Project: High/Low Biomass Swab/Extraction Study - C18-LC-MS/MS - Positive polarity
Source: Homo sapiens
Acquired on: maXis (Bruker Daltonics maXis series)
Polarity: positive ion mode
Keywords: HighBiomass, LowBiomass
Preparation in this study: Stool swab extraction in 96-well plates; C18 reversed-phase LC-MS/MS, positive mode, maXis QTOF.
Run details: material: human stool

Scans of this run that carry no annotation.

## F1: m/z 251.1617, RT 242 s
strong (>30%): 251.1625
medium (5-30%): 93.0713 105.0986 109.1025 111.0822 122.0701 133.0412 160.0659 163.0755 198.0961 206.1587 207.0717 212.0248 220.1142 230.0973 230.1275 239.0832 242.1274

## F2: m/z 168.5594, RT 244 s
strong (>30%): 105.0354 106.0363 115.0061 157.0516
medium (5-30%): 101.0637 126.0590 135.9697 139.9818 144.9580 146.0300 147.0650 149.1240 149.9701 150.0979 151.0277 151.0751 160.1264 167.0401

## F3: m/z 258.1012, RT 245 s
strong (>30%): 105.0329 163.0776 164.0781 178.9983 237.1156 240.2128 247.1117 258.1019
medium (5-30%): 111.0465 126.1007 139.1086 197.0621 197.0816 229.0791 238.1189 239.0906 239.1170 241.1440

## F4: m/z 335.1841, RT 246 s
strong (>30%): 335.1821
medium (5-30%): 130.0972 138.1039 149.0633 163.1139 169.1241 172.1302 177.0822 226.0829 243.1245 249.1116 250.1591 253.1838 261.1127 307.0756 318.1483 333.1672 333.2047

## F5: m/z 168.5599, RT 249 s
strong (>30%): 105.0337 166.0610
medium (5-30%): 77.0359 81.0714 96.9966 101.0257 106.0385 109.0257 112.9656 115.0042 127.0787 130.9841 131.0013 133.0159 144.9628 148.9911 151.0721 157.0515

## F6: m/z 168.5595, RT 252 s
strong (>30%): 105.0333 115.0065 157.0504 166.0564
medium (5-30%): 85.9068 97.9913 106.0363 111.0822 112.9875 113.9949 126.0495 130.9967 133.0175 133.9302 135.0577 141.1273 151.0310 167.0478

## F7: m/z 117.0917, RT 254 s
strong (>30%): 75.0610 98.0955 117.0905

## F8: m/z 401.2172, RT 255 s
strong (>30%): 125.0951 163.0761 171.0996 193.0828 258.1018 281.1219 293.2140 383.2468 385.2604 401.2196
medium (5-30%): 121.0697 189.1124 190.1161 245.1352 259.1115 282.1619 292.1339 399.2177

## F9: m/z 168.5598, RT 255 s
strong (>30%): 105.0333
medium (5-30%): 85.0630 106.0351 112.9914 115.0059 127.0783 130.9830 133.0169 135.0543 139.0424 141.0446 144.9771 147.0311 155.0393 157.0515 157.0716 160.0583 166.0582

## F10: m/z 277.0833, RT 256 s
strong (>30%): 91.0511 97.0625 125.0958 128.1046 155.0895 171.0779 178.9948 193.0995 195.1382 198.0178 214.1202 221.1328 235.0944 244.1329 247.1148 258.1010 268.1371 277.0833

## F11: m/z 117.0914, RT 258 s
strong (>30%): 106.5179 117.0923
weak (<5%): 90.7648

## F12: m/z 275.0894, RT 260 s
strong (>30%): 275.0902
medium (5-30%): 121.0968 123.0805 123.1136 127.0739 161.1347 167.0992 169.0917 177.1272 213.1199 214.1261 214.1494 247.0930 253.1616 254.1176 255.0601 259.1461 266.0934

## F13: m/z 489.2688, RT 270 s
strong (>30%): 163.1109 181.1245 209.1178 227.1279 228.1357 251.1256 261.1093 262.1111 301.1660 471.2659 471.3354
medium (5-30%): 171.1027 211.0618 235.1322 245.1393 355.1771 453.2450 487.3205

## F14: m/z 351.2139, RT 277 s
strong (>30%): 351.2141
medium (5-30%): 93.0675 99.0491 126.1053 135.0878 139.1144 151.0750 155.0796 184.0711 214.1319 217.0981 233.1141 243.0996 296.1032 333.3004 335.2233 340.2032 349.1956

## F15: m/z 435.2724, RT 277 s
strong (>30%): 435.2713
medium (5-30%): 133.1000 149.1361 201.0905 213.1120 227.1255 245.1377 258.3027 267.1883 313.1826 399.2335 401.2413 415.2417 415.2805 417.2292 419.2778 433.2531
weak (<5%): 233.1172

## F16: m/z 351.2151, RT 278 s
strong (>30%): 351.2128
medium (5-30%): 114.0920 121.0399 175.1351 183.0959 221.1270 246.1626 251.2105 265.1246 303.1963 313.0516 315.2540 317.1760 322.1039 341.2161 342.6573 349.1207 349.2001

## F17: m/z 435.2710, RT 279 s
strong (>30%): 435.2726
medium (5-30%): 433.2148 433.2561
weak (<5%): 109.0652 133.1029 155.1084 161.0888 173.1296 195.1439 227.1270 248.0910 263.1599 351.2003 381.2557 385.1851 415.2291 417.2543 417.2600

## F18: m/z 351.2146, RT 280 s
strong (>30%): 349.2054 351.2125
medium (5-30%): 95.0904 114.0896 121.0997 133.1032 143.1075 145.1028 194.8274 213.1497 221.0839 233.1414 267.1030 267.1501 277.1319 283.1182 291.1971 332.1616

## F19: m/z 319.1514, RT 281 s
strong (>30%): 101.0596 319.1519
medium (5-30%): 95.0497 98.1074 137.0917 155.1080 166.0932 182.9130 194.9884 198.0850 231.1179 237.2276 260.1144 267.1907 275.2017 285.2095 287.1097 300.1298

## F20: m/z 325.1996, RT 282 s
strong (>30%): 105.0719 111.0826 154.0869 157.1090 173.0600 187.1508 193.0940 215.1267 221.1168 289.1793 290.1793 297.1441 307.1522 308.2134 309.2104 323.0804 323.1871 325.1986

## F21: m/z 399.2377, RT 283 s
strong (>30%): 125.0964 177.1616 209.0458 211.1370 227.1261 399.2403
medium (5-30%): 101.0596 107.0867 165.0916 171.1117 201.0481 207.1376 209.1163 220.1140 281.2278 292.1648 313.1781 365.2298

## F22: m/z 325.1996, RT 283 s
strong (>30%): 84.0429 114.0926 127.0761 127.1142 149.0681 154.0857 160.0785 171.0753 172.0806 190.0697 193.1238 209.1130 273.1889 289.1808 291.1884 307.1906 308.1904 325.2001

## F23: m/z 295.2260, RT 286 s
strong (>30%): 150.0625 151.1116 163.0732 171.1402 173.1315 181.0874 209.1597 212.1029 219.1768 233.2293 235.1217 243.2513 259.2019 264.1541 272.1039 274.1707 275.1692 277.2192

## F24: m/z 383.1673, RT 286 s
strong (>30%): 121.1003 323.1440 383.1670
medium (5-30%): 93.0712 141.0917 179.1024 183.0984 216.0464 218.1187 233.2019 347.2329 349.2401 351.2559 365.1439 365.1930 365.2271 381.1897 381.2306

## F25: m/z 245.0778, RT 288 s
strong (>30%): 245.0799
medium (5-30%): 83.0523 105.0312 127.0804 153.1197 185.9475 195.0907 201.1972 209.1532 211.1251 212.0882 213.0970 219.0765 221.0940 226.1183 227.9998 229.1480 235.1214

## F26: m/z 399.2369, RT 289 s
strong (>30%): 93.0693 97.1027 99.0430 109.1008 128.0325 171.1029 183.1378 185.1217 209.1148 227.1270 249.1095 265.1275 284.1089 320.2044 321.1337 363.2605 397.2521 399.2373

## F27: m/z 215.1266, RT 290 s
strong (>30%): 97.0664 105.0526 115.0395 137.1358 155.0646 172.1774 177.0370 179.1011 186.0941 187.1452 194.0177 194.0814 195.9110 196.0919 197.1975 202.0669 203.0969 215.1282

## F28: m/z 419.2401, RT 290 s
strong (>30%): 419.2415
medium (5-30%): 85.0685 109.1003 125.0968 171.0985 199.1495 203.1309 261.1114 301.1637 319.1629 343.1612 377.1187 394.1659 399.2308 400.2385 402.2606 417.2241 417.2609

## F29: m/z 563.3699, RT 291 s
strong (>30%): 563.3721
medium (5-30%): 125.0964 171.0962 201.1249 324.1876 373.1915 561.3362
weak (<5%): 109.0651 135.0785 227.1315 245.1399 261.1090 273.1797 323.1786 335.1793 381.2012 525.2592 545.3574

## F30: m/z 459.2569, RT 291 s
strong (>30%): 107.0843 127.0798 133.1001 157.0973 169.1219 175.1132 179.1039 181.1185 189.1132 227.1278 245.1413 253.1449 261.1103 271.1526 439.2298 441.2478 442.2519 457.2485

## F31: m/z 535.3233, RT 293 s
strong (>30%): 533.3088 535.3237
medium (5-30%): 102.0614 104.1103 123.0804 155.1024 287.1243 291.1173 291.1604 337.1045 345.1790 377.1909 393.2232 461.2532 477.2812 517.3032 518.3228 533.3755

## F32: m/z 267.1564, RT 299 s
strong (>30%): 267.1556
medium (5-30%): 87.0448 105.0354 109.0650 129.0718 151.0724 151.1189 155.1166 182.1285 191.1015 200.1047 202.0782 212.0652 215.1891 219.0709 219.1032 238.1127 259.1435

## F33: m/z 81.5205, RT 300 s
strong (>30%): 79.0180

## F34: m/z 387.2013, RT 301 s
strong (>30%): 147.1161
medium (5-30%): 90.0955 105.0682 109.0422 119.0862 148.1187 149.1287 193.0607 196.0920 204.0786 207.1362 238.1279 351.2492 353.2747 369.2317 371.2044 380.1847 387.1982

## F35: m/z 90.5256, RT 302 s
strong (>30%): 79.0142 88.0222 90.5217
medium (5-30%): 88.0708

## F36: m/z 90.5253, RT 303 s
strong (>30%): 79.0179 87.0030 88.0199
weak (<5%): 81.9851

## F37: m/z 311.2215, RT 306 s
strong (>30%): 111.1158 142.1282 175.9781 185.0787 206.0661 209.1198 231.2075 237.1868 251.1216 252.9530 258.1910 263.0891 265.2121 275.2014 276.2048 293.2118 309.1958 311.2185

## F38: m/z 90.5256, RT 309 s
strong (>30%): 79.0175 88.0229
medium (5-30%): 88.5248

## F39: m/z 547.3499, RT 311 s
strong (>30%): 105.0701 125.0927 143.1064 171.1003 227.1260 261.1114 303.1245 307.1970 337.1047 359.2442 369.1923 387.2374 388.2348 409.2631 511.3221 527.3630 531.3171 545.3381

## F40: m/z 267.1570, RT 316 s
strong (>30%): 267.1588
medium (5-30%): 137.1080 137.1336 160.0533 176.0835 186.1144 191.1071 193.0939 204.0133 233.1838 236.1228 245.1373 249.1455 249.1819 250.1531 251.2015 257.1472 258.1333

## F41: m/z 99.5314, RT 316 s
strong (>30%): 87.0030 88.0221 91.0226 97.0314
medium (5-30%): 88.0055 97.9932

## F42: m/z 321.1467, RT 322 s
strong (>30%): 107.0500 123.0760 127.1096 131.0816 133.0641 141.0776 151.0763 176.0820 189.0909 189.1132 207.1018 227.0596 239.1600 245.0693 259.1696 305.1713 308.1381 310.6848

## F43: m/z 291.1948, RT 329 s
strong (>30%): 291.1918
medium (5-30%): 127.1186 129.0537 133.0709 190.1271 202.0556 205.0909 211.2011 212.0594 212.2129 228.1861 235.0637 244.1296 249.1472 253.2088 261.1477 271.1451 282.1552

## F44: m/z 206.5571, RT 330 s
strong (>30%): 105.0334 195.0497
medium (5-30%): 88.9536 99.0806 106.0371 107.0377 150.9836 151.9657 160.9913 166.0957 177.0397 179.0034 180.0097 186.0440 190.1326 196.0526 197.0125 204.0545

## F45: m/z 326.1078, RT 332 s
strong (>30%): 105.0334 149.0598 326.1084
medium (5-30%): 150.0639 303.0747 309.2011
weak (<5%): 77.0429 93.0618 125.0927 157.8676 161.0939 178.0970 179.0056 207.0509 209.1159 307.1995 307.2593 311.0800

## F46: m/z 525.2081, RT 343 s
strong (>30%): 525.2076
medium (5-30%): 105.0762 149.0971 157.0815 163.0910 165.1311 262.1202 303.2272 305.1025 323.1912 337.1071 359.2318 373.2171 404.1720 409.1179 507.3513 523.2841 523.3205

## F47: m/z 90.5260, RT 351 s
strong (>30%): 78.8773 79.0160 81.5213 88.0209 90.5268

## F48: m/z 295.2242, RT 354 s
strong (>30%): 95.0864 135.1161 153.0902 155.1081 162.0666 173.1323 206.1628 208.2003 235.1093 249.1251 256.2390 271.0847 272.1693 275.1491 277.2127 291.0915 293.2137 295.2249

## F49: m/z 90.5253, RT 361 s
strong (>30%): 79.0189 88.0226 90.5249
medium (5-30%): 79.3494 80.0612
weak (<5%): 86.3921

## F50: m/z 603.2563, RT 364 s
strong (>30%): 261.1106 365.1365
medium (5-30%): 262.1143 366.1367
weak (<5%): 163.0798 245.0723 259.0947 262.1613 264.1060 265.1409 317.1614 365.2473 367.1392 401.2600 423.4225 541.4155 567.3537 601.3966

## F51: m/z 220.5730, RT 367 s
strong (>30%): 105.0334 160.9895 178.9987 197.0124 209.0645
medium (5-30%): 132.9906 135.0829 136.1225 161.9958 169.0165 175.1163 179.0372 180.0149 198.0315 202.7598 215.0178 216.0327 218.0732

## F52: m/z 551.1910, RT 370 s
strong (>30%): 149.0600 193.0869
medium (5-30%): 105.0320 150.0639 163.0746 194.0883 341.1035 342.1009 548.3691
weak (<5%): 111.1053 193.1230 287.1299 295.2211 345.1975 365.1317 381.2478 531.3167 535.3807

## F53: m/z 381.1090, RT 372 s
strong (>30%): 127.1133 129.0762 211.2119 345.2514 359.2224 363.3036 381.1107
medium (5-30%): 139.1102 159.1214 163.0801 172.1377 201.1720 250.0801 296.2225 301.1567 306.3022 347.2566 365.2996

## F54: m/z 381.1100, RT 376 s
strong (>30%): 381.1114
medium (5-30%): 95.0826 105.0682 129.0718 131.0877 133.1022 148.1228 161.1328 174.1024 183.1765 195.1799 201.1326 263.1953 269.2289 275.2714 347.2617 363.3455 364.2776

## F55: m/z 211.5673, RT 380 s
strong (>30%): 105.0338 149.0607 197.0126 209.0667
medium (5-30%): 82.0733 89.0606 96.0486 131.0263 150.9504 151.0725 151.1116 160.9904 162.9869 163.0717 178.9988 198.0162 199.0459 200.0626

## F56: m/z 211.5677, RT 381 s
strong (>30%): 105.0332 149.0605 160.9921 197.0149
medium (5-30%): 77.0381 106.0368 112.0461 145.0226 148.0478 149.0831 157.0541 163.0754 179.0016 180.0550 194.1572 200.0580 201.0536 209.0615

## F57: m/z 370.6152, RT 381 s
strong (>30%): 105.0344 163.0754
medium (5-30%): 106.0506 109.0651 118.0724 147.0817 151.0260 164.0791 165.0860 184.0763 257.0258 309.1070 311.0599 336.2955 345.1975 352.3188 368.1463 368.3515

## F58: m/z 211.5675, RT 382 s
strong (>30%): 105.0345 149.0610 160.9912 163.0711 179.0022 201.0763 209.0690
medium (5-30%): 98.1015 106.0383 135.1433 148.8812 150.0644 161.9884 180.0072 181.0302 191.0550 200.0655 204.0650

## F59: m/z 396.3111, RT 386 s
strong (>30%): 396.3116
medium (5-30%): 101.0636 105.0681 125.1381 126.1294 127.1299 178.1341 198.1186 224.1971 225.1094 245.0720 254.2098 281.2245 282.2156 309.0891 379.2827 380.2910 385.7370

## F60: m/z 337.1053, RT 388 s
strong (>30%): 337.1046
medium (5-30%): 83.0850 113.1431 141.0587 171.1460 176.1256 199.0654 201.1636 252.1186 274.1872 281.0676 286.1805 307.1624 311.0459 318.6766 319.2944 335.2157 335.2812

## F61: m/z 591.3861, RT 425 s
strong (>30%): 589.3915 591.3854
medium (5-30%): 131.0809 183.1066 205.1224 239.1725 247.1336 261.1094 277.1881 296.1989 301.1432 377.7929 411.3665 434.3204 531.3807 547.3719 580.8378 589.1425

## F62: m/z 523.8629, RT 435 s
strong (>30%): 89.0606 133.0857 188.0999 413.3252 417.7479 418.2417 509.4071 512.8699 515.3504 515.8493 523.8598
medium (5-30%): 97.1031 102.0656 166.0872 221.1380 375.2087 417.2422 516.3494

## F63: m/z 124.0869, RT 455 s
strong (>30%): 124.0867
weak (<5%): 107.0582

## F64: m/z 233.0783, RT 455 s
strong (>30%): 172.0939 233.0784
medium (5-30%): 86.0967 87.0426 141.0965 154.9978 172.2109 175.0829 176.0702 193.1326 203.0318 211.1456 215.1104
weak (<5%): 161.0685 162.1781

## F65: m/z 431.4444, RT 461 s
strong (>30%): 95.1031 125.1584 135.1446 157.0382 159.0279 161.1682 233.1283 235.2905 243.2654 253.2604 255.1594 369.4317 393.4331 411.4475 429.4253 429.4381 429.4709 431.4444

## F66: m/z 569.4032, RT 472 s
strong (>30%): 569.4014
medium (5-30%): 109.1025 161.1292 173.1358 221.1346 233.0807 254.0956 261.1104 265.1731 265.2562 283.2606 337.1020 338.1012 339.2979 458.8083 551.4506 553.4163 566.3721

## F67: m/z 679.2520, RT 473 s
strong (>30%): 337.1053 365.1371
medium (5-30%): 163.0785 170.1068 228.9590 243.1618 262.1129 309.2754 339.1096 366.1397 367.1420 369.3547 370.3221 431.1609 437.3383 676.4308 676.5054 677.4641

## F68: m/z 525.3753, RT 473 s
strong (>30%): 523.3582 525.3753
medium (5-30%): 113.1285 124.0840 137.1407 143.1113 145.1233 191.1761 193.0472 203.1880 267.1194 313.2728 337.1081 343.1802 475.3076 483.3417 485.3567 507.3907

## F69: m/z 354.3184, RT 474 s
strong (>30%): 331.3016 354.3208
medium (5-30%): 113.0778 125.1360 129.0711 142.1211 167.1841 226.1757 227.2144 271.1508 275.2421 301.1435 305.2805 313.2990 314.1220 315.2930 322.1968 331.3361

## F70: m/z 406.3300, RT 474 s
strong (>30%): 89.0618 95.0478 131.0856 135.1179 151.0961 161.0965 209.1945 221.1773 257.2877 262.0485 313.1959 328.1986 337.1080 360.3269 366.1367 367.7287 391.3414 406.3241

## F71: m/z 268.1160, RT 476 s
strong (>30%): 81.0730 87.0422 95.0861 98.9827 172.0979 173.1043 184.0655 186.1116 193.2071 210.1183 213.1320 229.1632 229.2157 242.1022 249.1452 264.1669 266.1580 268.1175

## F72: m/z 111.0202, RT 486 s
strong (>30%): 87.0031 88.0037 97.9480 100.0153 106.0179

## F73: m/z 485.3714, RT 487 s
strong (>30%): 485.3774
medium (5-30%): 81.0337 115.1109 151.1117 155.1069 173.0731 214.1494 254.0926 261.1087 273.2007 283.1715 297.1750 401.2278 413.4986 464.3871 465.3130 483.3654 483.4045

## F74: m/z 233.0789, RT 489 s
strong (>30%): 172.0992 233.0790
medium (5-30%): 87.0421 131.0902 133.0782 135.0926 158.0852 173.0984 173.1178 174.1028 175.1037 188.1124 191.0916 212.1700 217.1247 217.1540
